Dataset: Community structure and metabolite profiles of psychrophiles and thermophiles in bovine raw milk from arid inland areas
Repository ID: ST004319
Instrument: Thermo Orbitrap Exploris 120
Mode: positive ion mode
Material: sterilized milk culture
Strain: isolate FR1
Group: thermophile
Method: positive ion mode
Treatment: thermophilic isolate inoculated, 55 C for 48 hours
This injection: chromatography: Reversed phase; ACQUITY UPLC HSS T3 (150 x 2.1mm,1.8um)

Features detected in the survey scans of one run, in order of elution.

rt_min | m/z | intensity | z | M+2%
0.73 | 689.829 | 1.4e5 | - | -
0.73 | 877.813 | 1.4e5 | 1 | -
0.73 | 374.884 | 1.4e5 | - | -
0.73 | 615.831 | 1.3e5 | - | -
0.73 | 911.807 | 1.3e5 | - | -
0.73 | 783.817 | 1.3e5 | 1 | -
0.73 | 359.242 | 1.2e5 | - | -
0.73 | 413.267 | 1.2e5 | 1 | -
0.73 | 741.837 | 1.1e5 | 1 | -
0.73 | 945.803 | 1.1e5 | 1 | -
0.73 | 485.868 | 1.1e5 | - | -
0.73 | 922.803 | 7.6e5 | 1 | 15
0.73 | 990.791 | 5.4e5 | 1 | -
0.73 | 508.858 | 5.1e5 | 1 | 23
0.73 | 710.853 | 4.2e5 | - | -
0.73 | 744.846 | 4.0e5 | - | -
0.73 | 349.893 | 3.3e5 | - | -
0.73 | 812.834 | 3.2e5 | 1 | -
0.73 | 106.086 | 3.1e5 | - | -
0.73 | 752.832 | 3.1e5 | 1 | -
0.73 | 846.828 | 3.0e5 | - | -
0.73 | 880.822 | 2.9e5 | - | -
0.73 | 888.809 | 2.9e5 | - | -
0.73 | 820.821 | 2.8e5 | 1 | -
0.73 | 804.847 | 2.5e5 | - | -
0.73 | 914.818 | 2.3e5 | - | -
0.73 | 916.784 | 2.3e5 | - | -
0.73 | 417.881 | 2.2e5 | - | -
0.73 | 760.820 | 2.2e5 | - | -
0.73 | 236.908 | 2.2e5 | - | -
0.73 | 964.783 | 2.0e5 | - | -
0.73 | 896.795 | 2.0e5 | 1 | -
0.73 | 184.889 | 2.0e5 | - | -
0.73 | 479.855 | 2.0e5 | - | -
0.73 | 222.113 | 1.9e5 | - | -
0.73 | 794.814 | 1.8e5 | - | -
0.73 | 775.831 | 1.8e5 | - | -
0.73 | 796.781 | 1.7e5 | - | -
0.73 | 660.806 | 1.7e5 | - | -
0.73 | 956.798 | 1.7e5 | 1 | -
0.73 | 982.806 | 1.6e5 | - | -
0.73 | 684.846 | 1.6e5 | - | -
0.73 | 692.834 | 1.6e5 | - | -
0.73 | 851.804 | 1.6e5 | 1 | -
0.73 | 872.836 | 1.5e5 | - | -
0.73 | 252.877 | 1.5e5 | - | -
0.73 | 940.825 | 1.4e5 | - | -
0.73 | 308.891 | 1.4e5 | - | -
0.73 | 961.778 | 1.3e5 | 1 | -
0.73 | 715.829 | 1.3e5 | - | -
0.73 | 932.757 | 1.3e5 | - | -
0.73 | 843.820 | 1.2e5 | - | -
0.73 | 859.793 | 1.2e5 | - | -
0.73 | 855.317 | 1.2e5 | 2 | -
0.73 | 979.795 | 1.2e5 | - | -
0.73 | 714.822 | 1.1e5 | - | -
0.73 | 176.937 | 1.1e5 | - | -
0.73 | 817.810 | 1.1e5 | - | -
0.74 | 156.043 | 6.9e5 | 1 | 8
0.74 | 462.863 | 5.9e5 | - | -
0.74 | 734.813 | 5.0e5 | 1 | 17
0.74 | 666.826 | 4.4e5 | 1 | 18
0.74 | 598.838 | 4.3e5 | - | -
0.74 | 802.801 | 4.1e5 | 1 | 18
0.74 | 870.788 | 3.9e5 | 1 | 14
0.74 | 938.775 | 3.3e5 | 1 | -
0.74 | 456.843 | 3.0e5 | - | -
0.74 | 281.905 | 3.0e5 | - | -
0.74 | 317.116 | 2.7e5 | 1 | -
0.74 | 828.807 | 2.5e5 | 1 | -
0.74 | 553.856 | 2.4e5 | - | -
0.74 | 524.831 | 2.3e5 | - | -
0.74 | 411.867 | 2.2e5 | - | -
0.74 | 592.819 | 2.0e5 | - | -
0.74 | 862.802 | 1.9e5 | - | -
0.74 | 726.826 | 1.5e5 | - | -
0.74 | 728.794 | 1.5e5 | - | -
0.74 | 864.768 | 1.5e5 | - | -
0.74 | 322.869 | 1.5e5 | - | -
0.74 | 260.898 | 1.5e5 | - | -
0.74 | 893.790 | 1.4e5 | 1 | -
0.74 | 749.824 | 1.4e5 | - | -
0.74 | 787.328 | 1.2e5 | - | -
0.74 | 930.790 | 1.2e5 | - | -
0.74 | 998.776 | 1.2e5 | - | -
0.74 | 189.160 | 1.1e5 | - | -
0.74 | 682.800 | 1.1e5 | - | -
0.74 | 394.875 | 5.5e5 | - | -
0.74 | 530.851 | 5.4e5 | - | -
0.74 | 122.925 | 4.8e5 | - | -
0.74 | 320.869 | 3.0e5 | - | -
0.74 | 326.888 | 2.1e5 | - | -
0.74 | 388.856 | 2.1e5 | - | -
0.74 | 361.891 | 1.9e5 | - | -
0.74 | 190.913 | 1.8e5 | - | -
0.74 | 128.068 | 1.6e5 | - | -
0.74 | 236.080 | 1.2e5 | - | -
0.74 | 547.843 | 1.2e5 | - | -
0.74 | 458.845 | 1.0e5 | - | -
0.75 | 106.087 | 5.6e5 | - | -
0.75 | 188.069 | 3.2e5 | - | -
0.75 | 291.866 | 1.4e5 | - | -
0.75 | 120.102 | 1.2e5 | - | -
0.75 | 296.171 | 1.0e5 | - | -
0.76 | 285.989 | 1.2e5 | - | -
0.77 | 150.014 | 1.8e5 | - | -
0.77 | 595.147 | 1.3e5 | - | -
0.77 | 276.898 | 1.2e5 | - | -
0.77 | 139.085 | 1.2e5 | - | -
0.77 | 523.132 | 1.1e5 | - | -
0.77 | 303.885 | 1.0e5 | - | -
0.77 | 157.098 | 5.4e5 | - | -
0.77 | 851.266 | 5.0e5 | 1 | -
0.77 | 158.003 | 3.1e5 | - | -
0.77 | 139.983 | 2.2e5 | - | -
0.77 | 705.187 | 1.1e5 | - | -
0.78 | 433.094 | 6.7e5 | 1 | -
0.78 | 171.993 | 4.4e5 | - | -
0.78 | 102.092 | 3.9e5 | - | -
0.78 | 449.068 | 2.5e5 | - | -
0.78 | 361.079 | 2.1e5 | - | -
0.78 | 204.967 | 1.8e5 | - | -
0.78 | 501.081 | 1.4e5 | 1 | -
0.78 | 465.030 | 1.2e5 | - | -
0.78 | 190.994 | 1.0e5 | - | -
0.78 | 130.967 | 6.5e5 | - | -
0.78 | 117.103 | 6.4e5 | - | -
0.78 | 148.977 | 6.1e5 | - | -
0.78 | 543.135 | 4.7e5 | 1 | -
0.78 | 127.039 | 4.4e5 | - | -
0.78 | 558.089 | 3.5e5 | 1 | -
0.78 | 610.220 | 3.0e5 | 1 | -
0.78 | 137.988 | 2.5e5 | - | -
0.78 | 427.077 | 2.4e5 | - | -
0.78 | 191.103 | 1.9e5 | - | -
0.78 | 272.066 | 1.8e5 | - | -
0.78 | 126.972 | 1.4e5 | - | -
0.78 | 541.967 | 1.1e5 | - | -
0.78 | 464.024 | 1.1e5 | - | -
0.79 | 114.972 | 6.0e5 | - | -
0.79 | 280.052 | 5.0e5 | 2 | -
0.79 | 869.278 | 2.4e5 | 1 | -
0.79 | 452.139 | 1.8e5 | - | -
0.79 | 281.053 | 1.7e5 | - | -
0.79 | 829.284 | 1.5e5 | 1 | -
0.79 | 154.967 | 1.4e5 | - | -
0.79 | 204.562 | 1.3e5 | - | -
0.79 | 594.225 | 1.2e5 | - | -
0.79 | 233.125 | 1.2e5 | - | -
0.79 | 613.164 | 1.0e5 | - | -
0.79 | 191.140 | 1.0e5 | - | -
0.79 | 418.157 | 7.5e5 | 1 | -
0.79 | 203.564 | 7.5e5 | 2 | -
0.79 | 221.537 | 5.6e5 | 2 | -
0.79 | 354.109 | 5.5e5 | 2 | -
0.79 | 405.052 | 3.2e5 | - | -
0.79 | 290.086 | 3.0e5 | - | -
0.79 | 622.169 | 2.7e5 | 2 | -
0.79 | 200.045 | 2.4e5 | - | -
0.79 | 233.983 | 2.2e5 | - | -
0.79 | 220.558 | 2.2e5 | 2 | -
0.79 | 638.215 | 2.1e5 | - | -
0.79 | 367.083 | 2.1e5 | - | -
0.79 | 192.056 | 2.0e5 | - | -
0.79 | 729.158 | 1.9e5 | 1 | -
0.79 | 684.257 | 1.7e5 | - | -
0.79 | 900.206 | 1.6e5 | 1 | -
0.79 | 100.011 | 1.6e5 | - | -
0.79 | 775.212 | 1.6e5 | - | -
0.79 | 532.137 | 1.5e5 | - | -
0.79 | 411.099 | 1.5e5 | - | -
0.79 | 441.054 | 1.4e5 | - | -
0.79 | 709.196 | 1.3e5 | - | -
0.79 | 272.125 | 1.2e5 | - | -
0.79 | 201.124 | 1.0e5 | - | -
0.79 | 437.063 | 7.2e5 | 1 | -
0.79 | 522.204 | 7.1e5 | 1 | -
0.79 | 372.082 | 6.7e5 | 2 | -
0.79 | 462.183 | 6.4e5 | 1 | -
0.79 | 174.969 | 4.6e5 | - | -
0.79 | 451.111 | 4.2e5 | 2 | -
0.79 | 199.026 | 4.1e5 | - | -
0.79 | 112.018 | 2.6e5 | - | -
0.79 | 161.093 | 2.5e5 | - | -
0.79 | 218.541 | 2.3e5 | - | -
0.79 | 191.039 | 2.3e5 | - | -
0.79 | 704.215 | 2.3e5 | - | -
0.79 | 793.227 | 2.1e5 | - | -
0.79 | 181.059 | 2.1e5 | - | -
0.79 | 276.017 | 2.0e5 | - | -
0.79 | 162.113 | 2.0e5 | - | -
0.79 | 155.975 | 1.9e5 | - | -
0.79 | 847.294 | 1.9e5 | 1 | -
0.79 | 394.041 | 1.9e5 | - | -
0.79 | 649.220 | 1.7e5 | - | -
0.79 | 652.231 | 1.6e5 | - | -
0.79 | 176.104 | 1.4e5 | - | -
0.79 | 439.144 | 1.4e5 | - | -
0.79 | 738.657 | 1.3e5 | - | -
0.79 | 723.196 | 1.2e5 | - | -
